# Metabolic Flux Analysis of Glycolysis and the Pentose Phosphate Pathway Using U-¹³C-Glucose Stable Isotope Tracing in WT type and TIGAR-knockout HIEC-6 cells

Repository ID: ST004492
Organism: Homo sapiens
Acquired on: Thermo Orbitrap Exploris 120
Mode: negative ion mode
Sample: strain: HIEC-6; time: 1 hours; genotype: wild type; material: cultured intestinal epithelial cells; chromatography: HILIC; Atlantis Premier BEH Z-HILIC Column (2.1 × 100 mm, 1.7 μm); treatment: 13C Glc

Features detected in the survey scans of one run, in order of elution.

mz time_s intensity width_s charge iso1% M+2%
236.953 282 1.1e6 4 1 3 -
192.911 282 8.3e5 3 - - -
191.984 282 6.5e5 6 1 7 -
118.927 282 5.7e5 4 - - -
196.905 282 2.1e5 4 1 22 -
146.966 282 2.0e5 4 - - -
201.025 283 1.5e6 8 - - -
266.909 283 1.8e5 5 - - -
278.981 283 1.3e6 2 - - -
215.033 283 5.4e5 2 - - -
161.046 283 4.0e5 3 - - -
217.030 283 1.9e5 2 - - -
87.009 283 1.7e5 3 - - -
284.920 283 1.7e5 5 - - -
172.109 284 1.1e6 1 - - -
239.077 284 4.4e5 2 - - -
87.056 284 3.6e5 1 - - -
308.099 284 2.2e5 3 - - -
180.078 284 6.2e5 1 - - -
127.051 284 1.8e6 1 - - -
343.123 284 1.3e6 3 1 14 -
566.093 284 2.8e5 3 - - -
497.044 284 2.4e5 5 - - -
544.111 285 3.2e5 4 - - -
641.175 285 1.8e5 3 - - -
180.078 285 1.4e6 1 1 11 -
199.072 285 1.2e6 1 - - -
159.939 285 9.4e5 4 - - -
114.949 285 8.6e5 11 - - -
220.070 285 2.1e5 4 - - -
858.281 285 1.8e5 3 - - -
145.062 285 8.7e5 3 - - -
320.084 285 5.5e5 4 - - -
701.196 285 4.0e5 3 1 21 -
276.055 285 2.0e5 4 - - -
113.072 285 1.9e5 3 - - -
155.083 285 1.8e5 3 - - -
355.019 285 1.7e5 3 - - -
87.056 285 1.5e6 3 - - -
203.087 285 1.3e6 3 - - -
